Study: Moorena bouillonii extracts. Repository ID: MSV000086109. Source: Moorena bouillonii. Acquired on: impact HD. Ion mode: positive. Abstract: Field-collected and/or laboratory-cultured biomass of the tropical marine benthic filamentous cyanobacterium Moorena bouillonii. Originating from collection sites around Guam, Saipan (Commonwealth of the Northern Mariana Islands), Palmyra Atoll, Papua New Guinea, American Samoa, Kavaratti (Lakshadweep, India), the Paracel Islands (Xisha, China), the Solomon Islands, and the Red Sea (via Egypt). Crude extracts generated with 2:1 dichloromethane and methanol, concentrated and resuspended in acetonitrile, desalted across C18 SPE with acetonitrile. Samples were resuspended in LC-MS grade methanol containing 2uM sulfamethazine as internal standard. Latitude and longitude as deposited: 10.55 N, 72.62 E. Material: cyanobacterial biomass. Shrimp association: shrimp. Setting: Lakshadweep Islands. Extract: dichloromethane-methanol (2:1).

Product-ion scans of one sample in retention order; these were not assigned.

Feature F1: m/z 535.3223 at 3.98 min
# Ion m/z,Rel. Int.
279.1444,280
280.1465,45
311.2827,25
312.2890,18
376.2767,10
412.2543,18
414.2624,16
415.2583,14
450.2238,15
458.2824,12
491.3315,16
494.2598,12
532.3896,10
535.3221,999

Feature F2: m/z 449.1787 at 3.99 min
# Ion m/z,Rel. Int.
130.0612,65
302.1609,86
345.1957,77
348.2838,60
377.2228,317
378.2314,57
381.1723,121
384.2261,49
384.2555,57
413.1996,999
414.2047,245
415.1965,385
416.1988,53
447.2664,117

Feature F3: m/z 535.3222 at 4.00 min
# Ion m/z,Rel. Int.
279.1445,323
280.1492,32
311.2851,52
312.2883,10
412.2591,13
414.2528,7
491.3315,13
492.3348,7
496.2586,7
532.3254,12
532.3918,9
535.3220,999

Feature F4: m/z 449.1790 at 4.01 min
# Ion m/z,Rel. Int.
334.2621,58
345.1924,46
348.2813,119
370.2416,95
377.2235,209
378.2213,43
381.1748,84
384.2556,114
398.2754,63
413.2005,999
414.2045,307
415.1995,350
416.2037,44
447.2670,194

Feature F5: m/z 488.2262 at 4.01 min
# Ion m/z,Rel. Int.
334.2645,999
335.2677,196
336.2701,31
370.2429,713
371.2458,147
372.2396,185
373.2433,35
406.2220,27
416.2724,348
417.2730,95
418.2230,41
452.2493,97
453.2524,26
454.2491,39

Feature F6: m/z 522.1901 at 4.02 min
# Ion m/z,Rel. Int.
332.2494,244
333.2531,49
368.2267,208
369.2314,58
370.2239,47
404.2054,999
405.2088,221
406.2026,600
407.2059,80
414.2580,80
450.2281,55
486.2113,197
487.2147,53
488.2088,111

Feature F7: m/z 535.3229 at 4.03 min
# Ion m/z,Rel. Int.
243.1578,11
279.1441,337
280.1487,62
281.1481,8
311.2829,21
312.2912,8
414.2567,8
491.3369,9
535.3221,999

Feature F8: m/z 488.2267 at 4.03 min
# Ion m/z,Rel. Int.
334.2652,527
335.2682,110
370.2434,999
371.2466,225
372.2409,292
373.2453,41
406.2213,29
416.2710,162
417.2735,33
452.2493,166
453.2522,44
454.2483,49

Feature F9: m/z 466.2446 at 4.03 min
# Ion m/z,Rel. Int.
162.0906,140
334.2650,333
335.2693,70
362.2610,138
370.2430,999
371.2465,227
372.2404,271
398.2391,403
399.2427,86
400.2369,110
406.2206,175
407.2242,56
408.2189,123
434.2168,70

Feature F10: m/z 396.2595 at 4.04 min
# Ion m/z,Rel. Int.
89.0272,134
95.0553,279
100.9869,196
105.0417,530
107.0575,166
142.0986,151
143.0594,139
149.0715,119
226.2010,157
254.1563,174
255.1360,999
256.1451,137
257.1382,136
394.3361,136

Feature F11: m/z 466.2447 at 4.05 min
# Ion m/z,Rel. Int.
102.0624,49
162.0908,118
334.2645,191
362.2612,71
370.2432,999
371.2464,238
372.2409,295
398.2392,387
399.2430,94
400.2372,111
406.2213,159
408.2191,113
434.2175,64
436.2143,47

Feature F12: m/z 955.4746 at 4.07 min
# Ion m/z,Rel. Int.
370.2431,252
371.2469,57
372.2408,76
406.2217,27
416.2712,67
452.2492,999
453.2528,250
454.2473,309
455.2504,71
488.2268,352
489.2303,89
490.2246,224
491.2275,54
492.2223,31

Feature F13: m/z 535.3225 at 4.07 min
# Ion m/z,Rel. Int.
181.0268,11
243.1588,14
279.1447,331
280.1474,56
311.2831,29
312.2901,11
334.2674,12
412.2570,11
414.2564,25
415.2556,12
491.3359,9
496.2607,15
532.3234,9
535.3225,999

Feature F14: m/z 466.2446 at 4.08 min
# Ion m/z,Rel. Int.
102.0626,47
162.0910,109
334.2652,130
362.2612,42
370.2432,999
371.2465,229
372.2411,286
398.2394,396
399.2426,98
400.2372,114
406.2210,145
408.2186,100
434.2173,58
436.2148,38

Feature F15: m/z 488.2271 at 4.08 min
# Ion m/z,Rel. Int.
334.2651,133
335.2679,27
370.2432,999
371.2467,225
372.2408,278
373.2436,44
406.2213,23
416.2712,27
452.2491,154
453.2527,40
454.2480,47

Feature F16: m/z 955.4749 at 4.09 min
# Ion m/z,Rel. Int.
370.2437,262
371.2469,59
372.2412,77
406.2215,30
416.2717,48
452.2497,999
453.2532,250
454.2478,309
455.2505,68
488.2272,340
489.2306,87
490.2245,213
491.2274,50
492.2237,30

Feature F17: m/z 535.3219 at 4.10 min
# Ion m/z,Rel. Int.
243.1603,39
279.1450,373
280.1489,51
311.2862,26
334.2640,37
336.2227,31
370.2399,33
412.2551,76
414.2534,107
415.2539,43
450.2333,55
496.2623,61
532.2416,25
535.3209,999

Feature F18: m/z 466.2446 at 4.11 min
# Ion m/z,Rel. Int.
102.0626,48
162.0911,105
334.2650,120
362.2614,39
370.2434,999
371.2468,231
372.2411,280
373.2434,39
398.2394,400
399.2432,96
400.2373,116
406.2215,134
408.2189,96
434.2176,52

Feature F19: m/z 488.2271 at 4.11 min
# Ion m/z,Rel. Int.
334.2654,111
335.2681,23
370.2433,999
371.2467,232
372.2411,284
373.2441,42
406.2221,23
452.2492,152
453.2527,38
454.2470,46

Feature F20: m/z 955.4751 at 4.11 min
# Ion m/z,Rel. Int.
370.2432,269
371.2471,62
372.2411,85
406.2226,26
416.2718,33
452.2495,999
453.2530,251
454.2477,311
455.2504,69
488.2270,336
489.2308,84
490.2245,205
491.2275,49
492.2230,29

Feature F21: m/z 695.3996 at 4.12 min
# Ion m/z,Rel. Int.
265.1276,10
279.1443,36
280.1478,7
439.2258,124
440.2291,27
441.2326,6
521.3071,18
695.3994,999

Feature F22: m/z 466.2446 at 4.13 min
# Ion m/z,Rel. Int.
102.0626,50
162.0909,107
334.2651,100
370.2433,999
371.2467,225
372.2410,287
373.2444,40
398.2393,390
399.2426,100
400.2372,119
406.2211,140
408.2184,97
434.2172,53
436.2147,38

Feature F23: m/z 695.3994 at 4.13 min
# Ion m/z,Rel. Int.
265.1288,10
279.1450,35
439.2256,131
440.2290,31
441.2321,7
521.3069,19
522.3090,7
695.3992,999

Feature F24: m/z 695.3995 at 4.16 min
# Ion m/z,Rel. Int.
265.1282,11
279.1444,42
280.1478,7
439.2256,161
440.2291,38
441.2318,7
521.3067,22
522.3096,7
695.3993,999

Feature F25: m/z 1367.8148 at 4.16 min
# Ion m/z,Rel. Int.
695.3998,999
696.4030,430
697.4058,108

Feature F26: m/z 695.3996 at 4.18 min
# Ion m/z,Rel. Int.
265.1279,8
279.1447,36
280.1483,6
439.2261,141
440.2292,34
441.2321,5
521.3066,21
522.3104,6
695.3994,999

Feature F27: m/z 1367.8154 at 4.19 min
# Ion m/z,Rel. Int.
695.4002,999
696.4032,546
697.4056,135
698.4069,23

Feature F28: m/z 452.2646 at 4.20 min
# Ion m/z,Rel. Int.
88.0449,59
120.0757,216
348.2806,77
384.2592,999
385.2625,257
386.2570,325
398.2753,339
399.2797,92
400.2736,120
420.2365,222
421.2398,56
422.2355,130
434.2538,71
452.2636,67

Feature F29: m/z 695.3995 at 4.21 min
# Ion m/z,Rel. Int.
265.1281,9
279.1444,36
280.1478,5
439.2255,142
440.2294,34
441.2319,6
521.3066,22
522.3116,7
695.3994,999

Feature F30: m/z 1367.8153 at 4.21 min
# Ion m/z,Rel. Int.
695.4006,999
696.4030,625
697.4055,154
698.4059,26

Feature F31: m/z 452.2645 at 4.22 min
# Ion m/z,Rel. Int.
88.0448,55
120.0757,187
348.2815,72
384.2596,999
385.2626,266
386.2567,295
398.2758,333
399.2790,78
400.2739,109
416.2866,62
420.2371,218
422.2348,132
434.2534,73
452.2640,64

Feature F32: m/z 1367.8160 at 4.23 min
# Ion m/z,Rel. Int.
695.4008,999
696.4036,572
697.4060,143
698.4068,23

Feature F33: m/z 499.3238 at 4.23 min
# Ion m/z,Rel. Int.
137.1081,126
147.0936,193
161.1110,229
162.0912,146
207.1205,187
221.1368,134
368.2275,325
404.2060,999
405.2092,209
406.2047,346
432.2018,377
434.1994,160
440.1840,228
442.1809,122

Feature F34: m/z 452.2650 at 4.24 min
# Ion m/z,Rel. Int.
88.0448,63
120.0759,152
348.2819,85
384.2601,999
385.2630,237
386.2574,312
387.2592,53
398.2755,310
399.2780,78
400.2741,90
420.2375,182
422.2349,115
434.2538,68
452.2654,61

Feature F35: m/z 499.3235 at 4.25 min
# Ion m/z,Rel. Int.
147.0935,119
161.1106,140
162.0909,143
368.2278,341
396.2235,137
404.2059,999
405.2090,207
406.2024,378
432.2017,419
433.2054,98
434.1990,157
440.1835,255
442.1805,144
468.1797,99

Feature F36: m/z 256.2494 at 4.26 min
# Ion m/z,Rel. Int.
74.0288,25
88.0460,67
91.0266,24
102.0625,125
116.0834,27
130.0977,24
256.2493,999

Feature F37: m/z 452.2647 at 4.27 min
# Ion m/z,Rel. Int.
88.0450,105
120.0745,354
121.0753,68
384.2594,999
385.2605,206
386.2567,321
398.2752,373
399.2818,105
400.2738,150
420.2362,198
421.2381,67
422.2373,217
434.2528,94
436.2508,80

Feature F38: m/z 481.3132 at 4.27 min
# Ion m/z,Rel. Int.
95.0546,287
137.1068,332
147.0951,277
161.1104,302
165.1063,312
207.0160,222
207.1197,268
223.0477,962
225.0270,981
281.0414,334
285.0005,219
299.0517,999
300.0511,228
355.0614,324

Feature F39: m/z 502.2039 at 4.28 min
# Ion m/z,Rel. Int.
162.0909,184
368.2276,378
370.2252,115
396.2233,140
404.2056,999
405.2097,225
406.2032,628
407.2063,136
408.2007,93
432.2015,410
433.2048,94
434.1991,254
440.1834,223
442.1808,202

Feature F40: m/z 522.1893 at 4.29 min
# Ion m/z,Rel. Int.
368.2277,496
369.2312,100
370.2253,112
404.2058,999
405.2090,215
406.2035,557
407.2065,71
408.2008,33
440.1827,36
442.1809,32
450.2335,145
486.2115,207
487.2144,47
488.2086,105

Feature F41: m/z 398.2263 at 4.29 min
# Ion m/z,Rel. Int.
149.0002,999
150.0037,72
224.0545,65
239.0793,101
240.0868,504
241.0921,100
252.0520,62
266.0683,165
267.0754,185
268.0835,339
269.0877,83
296.1169,95
369.1876,97
398.2267,716

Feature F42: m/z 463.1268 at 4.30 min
# Ion m/z,Rel. Int.
167.0351,110
207.0139,186
223.0474,649
224.0487,137
225.0271,966
226.0279,200
281.0392,320
282.0397,117
283.0249,103
284.9976,155
299.0504,999
300.0514,299
301.0478,161
355.0616,109

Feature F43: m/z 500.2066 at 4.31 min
# Ion m/z,Rel. Int.
162.0909,165
368.2278,374
370.2257,84
396.2231,136
404.2053,999
405.2086,232
406.2028,543
432.2015,409
433.2047,90
434.1989,217
440.1829,214
442.1804,204
468.1787,89
470.1766,82

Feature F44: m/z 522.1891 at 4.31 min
# Ion m/z,Rel. Int.
368.2276,483
369.2307,105
370.2261,120
404.2054,999
405.2088,223
406.2030,542
407.2059,84
408.2015,38
440.1835,38
442.1805,37
450.2338,143
486.2111,215
487.2144,49
488.2093,116

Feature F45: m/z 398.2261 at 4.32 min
# Ion m/z,Rel. Int.
149.0004,999
150.0034,72
239.0799,84
240.0872,546
241.0910,87
252.0515,83
266.0676,165
267.0758,151
268.0836,298
269.0882,92
296.1154,70
314.1276,59
369.1855,104
398.2248,723

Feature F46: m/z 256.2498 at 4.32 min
# Ion m/z,Rel. Int.
69.0367,23
74.0276,34
88.0452,101
93.0400,30
95.0567,21
97.0719,17
98.9460,17
102.0617,98
107.0584,18
109.0735,19
116.0805,26
130.0953,17
186.1658,41
256.2494,999

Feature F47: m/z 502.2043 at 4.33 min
# Ion m/z,Rel. Int.
102.0626,89
162.0909,180
368.2277,402
370.2256,113
396.2241,146
404.2057,999
405.2090,234
406.2033,625
407.2063,137
432.2014,404
433.2048,95
434.1986,264
440.1832,201
442.1813,181

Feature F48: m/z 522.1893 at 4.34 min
# Ion m/z,Rel. Int.
368.2277,501
369.2311,105
370.2253,121
404.2057,999
405.2087,213
406.2030,547
407.2070,82
408.2009,34
440.1842,41
442.1817,37
450.2337,123
486.2116,190
487.2142,43
488.2090,105

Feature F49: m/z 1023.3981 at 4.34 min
# Ion m/z,Rel. Int.
404.2062,206
405.2084,50
406.2036,145
450.2331,133
486.2114,999
487.2146,239
488.2088,576
489.2122,125
490.2087,83
522.1879,363
523.1920,79
524.1863,312
525.1884,67
526.1839,91

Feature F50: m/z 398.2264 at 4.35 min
# Ion m/z,Rel. Int.
149.0002,999
150.0040,90
239.0789,73
240.0872,499
241.0901,105
250.0717,66
252.0516,106
266.0671,158
267.0753,192
268.0829,310
269.0887,79
296.1172,91
369.1860,101
398.2256,738

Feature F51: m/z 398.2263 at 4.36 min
# Ion m/z,Rel. Int.
149.0002,999
150.0042,90
239.0788,86
240.0862,477
241.0890,92
250.0726,69
252.0509,107
266.0674,168
267.0758,188
268.0821,315
269.0881,76
296.1181,81
369.1851,85
398.2265,567

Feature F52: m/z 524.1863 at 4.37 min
# Ion m/z,Rel. Int.
368.2270,537
369.2321,131
370.2259,178
404.2049,999
405.2089,186
406.2038,566
407.2038,113
408.2022,85
442.1826,70
450.2345,141
451.2354,31
486.2123,164
488.2073,125
489.2144,30

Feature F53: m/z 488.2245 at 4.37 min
# Ion m/z,Rel. Int.
120.0756,335
146.0585,108
370.2431,166
378.2930,96
382.2436,320
418.2220,999
419.2271,268
420.2188,633
421.2231,160
432.2393,303
434.2379,210
454.1995,249
456.1960,212
468.2174,96

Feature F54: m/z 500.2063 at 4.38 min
# Ion m/z,Rel. Int.
348.2812,268
368.2264,225
370.2422,999
378.2941,358
379.2969,448
404.2069,660
406.2031,319
416.2676,197
430.2854,201
432.2021,256
440.1822,189
442.1816,173
464.2489,208
466.2610,300

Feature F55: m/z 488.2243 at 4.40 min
# Ion m/z,Rel. Int.
120.0755,346
146.0577,116
370.2427,164
382.2439,339
384.2431,136
418.2218,999
419.2240,245
420.2202,611
421.2246,134
432.2378,348
434.2361,198
454.1994,297
456.1978,246
468.2156,117

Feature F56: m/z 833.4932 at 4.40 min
# Ion m/z,Rel. Int.
85.0334,58
99.0150,140
111.0167,295
115.0486,202
137.1073,131
143.0463,999
144.0508,59
175.0767,173
207.1211,104
225.1313,173
226.1366,47
243.1440,302
244.1480,41
467.2942,47

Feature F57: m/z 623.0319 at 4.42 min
# Ion m/z,Rel. Int.
269.9241,54
289.9307,54
331.9443,108
351.9520,78
393.9643,210
413.9708,144
415.9666,113
455.9832,194
475.9903,194
477.9855,359
540.0039,919
541.0072,99
558.0150,291
623.0316,999

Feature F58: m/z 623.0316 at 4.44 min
# Ion m/z,Rel. Int.
289.9313,73
331.9446,108
351.9519,70
393.9632,207
413.9711,137
415.9672,113
455.9833,170
457.9792,59
475.9900,202
477.9851,329
540.0040,879
541.0060,94
558.0148,282
623.0315,999

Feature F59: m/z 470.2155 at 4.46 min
# Ion m/z,Rel. Int.
139.0119,129
311.2783,44
353.2578,45
370.2449,44
371.2448,33
372.2587,107
398.2604,276
399.2646,74
400.2628,45
408.2374,36
434.2376,999
435.2419,292
436.2357,269
437.2387,32

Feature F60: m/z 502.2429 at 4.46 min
# Ion m/z,Rel. Int.
334.2651,87
348.2799,82
370.2432,999
371.2482,272
372.2422,290
384.2601,902
385.2625,229
386.2565,225
430.2895,122
450.2553,317
451.2589,68
466.2656,454
467.2692,144
468.2641,157

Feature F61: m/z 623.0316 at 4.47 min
# Ion m/z,Rel. Int.
289.9313,68
331.9433,107
351.9523,79
393.9647,194
413.9710,130
415.9669,119
455.9835,166
457.9806,53
475.9904,185
477.9856,333
540.0038,891
541.0056,96
558.0147,291
623.0317,999

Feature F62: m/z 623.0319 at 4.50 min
# Ion m/z,Rel. Int.
289.9317,71
331.9442,117
351.9505,91
393.9643,211
413.9697,145
415.9663,120
455.9829,163
457.9788,57
475.9894,193
477.9852,342
540.0036,873
541.0063,91
558.0151,277
623.0309,999

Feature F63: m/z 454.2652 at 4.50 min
# Ion m/z,Rel. Int.
336.2807,908
337.2837,198
338.2868,20
372.2588,999
373.2619,259
374.2563,345
375.2603,40
418.2871,99
454.2638,40

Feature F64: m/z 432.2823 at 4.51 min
# Ion m/z,Rel. Int.
102.0629,86
144.0789,62
162.0906,156
336.2805,837
337.2837,194
364.2767,334
365.2800,91
372.2585,999
373.2611,241
374.2558,319
380.2091,91
400.2540,368
401.2591,103
402.2526,127

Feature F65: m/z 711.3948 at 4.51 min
# Ion m/z,Rel. Int.
344.1389,15
439.2246,130
440.2260,29
457.2306,16
621.1861,20
649.3937,99
650.3949,25
651.3781,22
667.4052,90
668.4044,23
693.3781,36
695.3451,16
709.4127,53
711.3937,999

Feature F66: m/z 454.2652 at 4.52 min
# Ion m/z,Rel. Int.
336.2808,942
337.2844,217
338.2875,23
372.2589,999
373.2623,238
374.2570,330
375.2594,48
418.2868,97
419.2908,28
454.2663,35

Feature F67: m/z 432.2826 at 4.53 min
# Ion m/z,Rel. Int.
102.0627,83
144.0784,50
162.0906,170
336.2805,999
337.2836,244
364.2768,384
365.2802,98
372.2588,917
373.2617,195
374.2566,318
400.2548,368
401.2578,82
402.2537,128
432.2821,43

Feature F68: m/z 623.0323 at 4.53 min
# Ion m/z,Rel. Int.
289.9326,52
331.9443,100
351.9521,58
393.9639,183
413.9707,98
415.9672,106
455.9829,163
457.9785,53
475.9891,170
477.9852,301
540.0038,847
541.0062,85
558.0149,267
623.0313,999

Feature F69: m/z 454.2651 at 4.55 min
# Ion m/z,Rel. Int.
336.2807,999
337.2840,225
338.2868,23
372.2589,640
373.2620,157
374.2564,202
375.2591,32
418.2867,95
419.2895,22
454.2653,24

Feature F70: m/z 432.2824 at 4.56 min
# Ion m/z,Rel. Int.
102.0625,68
144.0784,55
162.0909,140
336.2803,999
337.2843,234
364.2772,371
365.2804,94
372.2586,757
373.2626,178
374.2563,247
400.2544,259
401.2577,76
402.2537,93
432.2814,45

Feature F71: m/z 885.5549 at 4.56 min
# Ion m/z,Rel. Int.
336.2806,280
337.2841,63
372.2589,303
373.2625,88
374.2574,110
418.2872,999
419.2903,234
420.2932,39
454.2647,812
455.2681,201
456.2630,266
457.2656,51

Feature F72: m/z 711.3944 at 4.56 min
# Ion m/z,Rel. Int.
372.2576,16
439.2255,159
440.2269,33
453.2428,20
457.2397,15
621.1795,22
649.3939,115
650.3965,46
667.4028,78
668.4083,28
693.3799,31
694.3849,14
709.4156,244
711.3947,999

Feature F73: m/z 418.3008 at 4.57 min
# Ion m/z,Rel. Int.
88.0444,74
120.0754,233
336.2793,999
337.2851,199
350.2975,638
351.2974,165
364.3130,225
386.2764,731
387.2796,194
388.2715,211
400.2915,290
401.2941,60
402.2919,87
418.3036,93

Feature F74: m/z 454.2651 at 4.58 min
# Ion m/z,Rel. Int.
336.2807,999
337.2843,223
338.2875,27
372.2590,748
373.2623,181
374.2563,255
375.2601,36
418.2869,101
419.2904,22
454.2649,28

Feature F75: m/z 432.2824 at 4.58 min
# Ion m/z,Rel. Int.
102.0626,81
144.0784,51
162.0909,143
336.2807,999
337.2840,204
364.2773,364
365.2811,92
372.2593,664
373.2627,176
374.2572,229
400.2548,251
401.2591,59
402.2535,89
432.2805,40

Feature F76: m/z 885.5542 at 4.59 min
# Ion m/z,Rel. Int.
336.2809,272
337.2843,62
372.2580,273
373.2618,50
374.2571,63
418.2870,999
419.2905,246
420.2943,39
454.2648,643
455.2687,151
456.2634,185
457.2670,43

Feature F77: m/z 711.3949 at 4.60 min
# Ion m/z,Rel. Int.
279.1420,43
293.1609,31
326.1273,25
336.2798,25
367.1942,44
439.2271,142
440.2302,42
453.2408,74
454.2496,28
649.3948,39
664.4001,25
667.4016,37
709.4144,999
711.3971,592

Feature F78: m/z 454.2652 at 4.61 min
# Ion m/z,Rel. Int.
336.2808,999
337.2838,219
338.2873,23
372.2592,215
373.2621,52
374.2572,67
418.2867,94

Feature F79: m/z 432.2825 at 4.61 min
# Ion m/z,Rel. Int.
102.0629,65
144.0786,41
162.0904,86
322.2640,22
336.2806,999
337.2841,235
364.2765,350
365.2796,84
372.2599,223
373.2602,50
374.2565,72
400.2543,95
402.2510,34
432.2788,26

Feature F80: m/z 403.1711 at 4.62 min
# Ion m/z,Rel. Int.
107.0563,67
121.0746,44
135.0933,110
149.1056,43
227.1234,89
253.1585,38
255.1516,114
256.1594,49
283.2517,38
331.2146,289
332.2177,49
367.1931,999
368.1955,206
369.1887,268

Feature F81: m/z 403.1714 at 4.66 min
# Ion m/z,Rel. Int.
93.0403,126
107.0575,171
121.0746,92
135.0923,96
171.1180,90
225.1249,84
253.1555,75
255.1532,84
331.2149,138
364.3156,78
367.1920,999
368.1982,151
369.1922,186
370.2441,95

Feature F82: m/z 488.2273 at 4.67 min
# Ion m/z,Rel. Int.
370.2432,712
371.2459,152
372.2411,193
373.2448,30
406.2211,999
407.2246,269
408.2188,643
409.2209,95
410.2168,52
452.2488,67
488.2261,54

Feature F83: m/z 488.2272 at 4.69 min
# Ion m/z,Rel. Int.
370.2431,760
371.2461,175
372.2417,196
373.2448,34
406.2210,999
407.2248,247
408.2188,646
409.2215,100
410.2178,46
452.2484,73
454.2456,24
488.2282,48

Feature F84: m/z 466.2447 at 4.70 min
# Ion m/z,Rel. Int.
102.0622,98
162.0906,182
370.2431,801
371.2456,165
372.2411,226
398.2399,261
400.2373,72
406.2210,999
407.2245,244
408.2184,715
409.2206,99
434.2169,415
435.2194,98
436.2145,285

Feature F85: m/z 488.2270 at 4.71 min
# Ion m/z,Rel. Int.
370.2430,749
371.2470,159
372.2410,213
373.2432,33
406.2212,999
407.2244,236
408.2187,635
409.2221,103
410.2169,50
452.2492,70
488.2268,60

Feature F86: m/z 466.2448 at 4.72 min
# Ion m/z,Rel. Int.
102.0623,100
162.0905,186
370.2437,668
371.2461,153
372.2407,205
398.2382,231
400.2373,69
406.2211,999
407.2254,228
408.2185,636
409.2216,68
434.2171,378
435.2222,114
436.2148,279

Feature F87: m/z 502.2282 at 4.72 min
# Ion m/z,Rel. Int.
170.0420,52
182.0437,254
183.0467,25
196.0608,64
224.0574,71
252.0900,30
430.2713,74
466.2502,999
467.2537,250
468.2476,331
469.2515,53
502.2275,89

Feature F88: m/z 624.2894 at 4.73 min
# Ion m/z,Rel. Int.
393.9630,23
455.9836,23
475.9907,25
477.9862,46
540.0042,123
558.0157,39
622.0287,999

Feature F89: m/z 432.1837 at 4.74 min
# Ion m/z,Rel. Int.
126.0116,29
168.0268,24
169.0344,87
170.0411,26
182.0438,80
360.2274,252
361.2310,59
396.2056,999
397.2088,257
398.2035,339
399.2068,48
432.1837,39

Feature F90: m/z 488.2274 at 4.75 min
# Ion m/z,Rel. Int.
370.2432,720
371.2465,162
372.2407,223
373.2442,36
406.2212,999
407.2247,256
408.2183,637
409.2213,105
410.2163,45
452.2481,69
454.2477,21
488.2275,59

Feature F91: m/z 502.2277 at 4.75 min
# Ion m/z,Rel. Int.
170.0432,56
182.0435,241
196.0599,68
224.0589,57
252.0919,25
430.2708,45
466.2502,999
467.2530,264
468.2474,310
469.2488,45
502.2271,93
